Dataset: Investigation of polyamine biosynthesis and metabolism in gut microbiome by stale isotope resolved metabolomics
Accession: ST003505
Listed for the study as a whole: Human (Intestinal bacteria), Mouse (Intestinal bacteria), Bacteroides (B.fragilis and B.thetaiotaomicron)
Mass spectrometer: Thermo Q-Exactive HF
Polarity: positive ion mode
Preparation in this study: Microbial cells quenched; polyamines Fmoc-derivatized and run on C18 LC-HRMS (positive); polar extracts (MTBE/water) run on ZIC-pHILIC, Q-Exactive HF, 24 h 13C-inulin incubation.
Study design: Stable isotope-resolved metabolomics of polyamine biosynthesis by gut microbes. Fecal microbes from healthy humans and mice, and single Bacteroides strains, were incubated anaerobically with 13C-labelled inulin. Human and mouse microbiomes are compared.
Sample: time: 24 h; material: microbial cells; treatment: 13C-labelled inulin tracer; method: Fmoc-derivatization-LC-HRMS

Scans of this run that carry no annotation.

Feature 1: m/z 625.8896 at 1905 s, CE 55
peaks = [(60.8963, 82), (96.0839, 96), (120.0550, 99), (173.9016, 100), (220.2819, 93)]

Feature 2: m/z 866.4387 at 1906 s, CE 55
peaks = [(73.0599, 82), (77.8911, 71), (120.9779, 85), (194.0532, 75), (522.3206, 73), (863.5340, 100)]

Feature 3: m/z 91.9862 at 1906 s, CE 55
peaks = [(52.2677, 80), (52.4186, 91), (53.5618, 87), (58.0612, 100), (60.4000, 85), (70.6565, 95)]

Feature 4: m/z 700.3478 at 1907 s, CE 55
peaks = [(79.2407, 79), (85.7861, 85), (85.7915, 86), (117.7465, 89), (125.4607, 88), (170.5564, 95), (350.0218, 94), (371.6209, 100), (514.4059, 93)]

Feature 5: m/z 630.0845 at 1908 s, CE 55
peaks = [(58.6480, 78), (62.8766, 65), (95.2540, 69), (127.6828, 100), (138.0520, 73), (198.2743, 77), (433.1447, 98)]

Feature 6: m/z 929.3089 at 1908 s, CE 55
peaks = [(69.2711, 85), (75.8089, 94), (95.5163, 91), (95.6278, 87), (175.1307, 96), (600.4566, 100)]

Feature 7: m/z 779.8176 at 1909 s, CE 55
peaks = [(58.9131, 85), (196.0611, 87), (199.9447, 100), (276.1879, 88), (287.2544, 84)]

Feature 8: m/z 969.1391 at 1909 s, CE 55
peaks = [(69.7865, 75), (72.5985, 71), (80.7291, 76), (125.0583, 84), (127.2468, 87), (166.3949, 86), (183.4482, 100), (183.9057, 80), (243.8903, 91), (283.4288, 93)]

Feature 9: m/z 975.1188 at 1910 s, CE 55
peaks = [(103.5098, 75), (120.3188, 96), (149.3526, 84), (169.2715, 97), (320.0688, 93), (641.2029, 90), (654.7679, 100)]

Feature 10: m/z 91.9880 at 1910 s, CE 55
peaks = [(57.8836, 100), (75.1707, 82), (81.5971, 81)]

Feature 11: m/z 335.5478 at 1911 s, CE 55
peaks = [(52.1486, 69), (88.3553, 83), (108.5092, 94), (115.9040, 100), (117.5396, 80), (117.7901, 83), (156.8039, 90), (227.0063, 94)]

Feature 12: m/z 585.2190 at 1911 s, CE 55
peaks = [(66.0015, 78), (234.8883, 73), (349.4148, 78), (407.3761, 100)]

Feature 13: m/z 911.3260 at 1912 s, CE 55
peaks = [(70.3472, 83), (104.2890, 93), (169.1257, 99), (891.8561, 100)]

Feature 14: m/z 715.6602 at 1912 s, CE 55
peaks = [(61.0756, 85), (279.0911, 96), (572.9135, 100), (632.4660, 100)]

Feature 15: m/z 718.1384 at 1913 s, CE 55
peaks = [(53.7720, 74), (65.3005, 74), (70.4620, 85), (114.2989, 85), (124.2281, 96), (180.6107, 90), (194.5880, 86), (259.5173, 100)]

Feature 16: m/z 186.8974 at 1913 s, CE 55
peaks = [(62.0505, 78), (72.0977, 77), (76.9707, 78), (89.8648, 100)]

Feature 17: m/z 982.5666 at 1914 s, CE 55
peaks = [(70.1895, 81), (71.3670, 75), (103.3093, 80), (242.9922, 82), (268.5769, 82), (453.5420, 100), (532.6318, 94)]

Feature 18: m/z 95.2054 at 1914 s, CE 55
peaks = [(51.2937, 78), (64.1405, 100)]

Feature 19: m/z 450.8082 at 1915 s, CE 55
peaks = [(63.9998, 71), (84.0414, 74), (148.8919, 73), (260.2732, 100)]

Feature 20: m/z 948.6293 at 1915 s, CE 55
peaks = [(96.0774, 74), (150.0726, 79), (223.1916, 72), (382.4043, 100), (473.9777, 85), (834.4072, 87), (867.8058, 77), (894.8461, 77)]

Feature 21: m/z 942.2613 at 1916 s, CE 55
peaks = [(66.3009, 82), (79.5756, 83), (80.5089, 82), (134.7745, 75), (150.2713, 81), (162.4384, 93), (243.7425, 84), (279.4186, 82), (305.4074, 93), (341.8688, 91), (359.8338, 100)]

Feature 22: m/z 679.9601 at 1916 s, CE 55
peaks = [(68.0017, 73), (124.9206, 92), (139.9578, 84), (139.9684, 86), (369.3353, 97), (371.7350, 86), (401.2399, 98), (660.1505, 100)]

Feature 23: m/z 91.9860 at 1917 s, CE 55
peaks = [(66.4798, 98), (80.5066, 100), (81.6201, 97), (82.8636, 96)]

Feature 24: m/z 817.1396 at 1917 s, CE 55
peaks = [(60.0619, 85), (124.0862, 100), (155.2010, 80), (198.1738, 100), (559.3264, 98)]

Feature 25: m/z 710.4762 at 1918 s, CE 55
peaks = [(66.9844, 79), (221.2752, 79), (390.2604, 100), (401.8222, 89), (458.9555, 83), (464.0370, 85), (654.8302, 88)]

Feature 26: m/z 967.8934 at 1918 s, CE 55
peaks = [(142.0231, 100), (146.9634, 83), (184.9752, 98), (188.8398, 88), (294.7494, 91), (684.9266, 94), (819.7321, 94)]

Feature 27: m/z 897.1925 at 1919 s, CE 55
peaks = [(64.9906, 73), (259.1277, 93), (562.4584, 100), (651.9027, 97)]

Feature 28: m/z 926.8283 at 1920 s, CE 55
peaks = [(78.7859, 67), (81.2789, 76), (102.4190, 71), (105.4244, 82), (111.1731, 85), (181.4872, 100), (191.7299, 79), (200.6335, 76), (243.2736, 73), (264.5380, 85), (277.6871, 72), (623.6719, 90)]

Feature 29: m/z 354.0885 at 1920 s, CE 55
peaks = [(100.1411, 100), (140.8588, 94), (281.5091, 94), (336.2693, 98)]
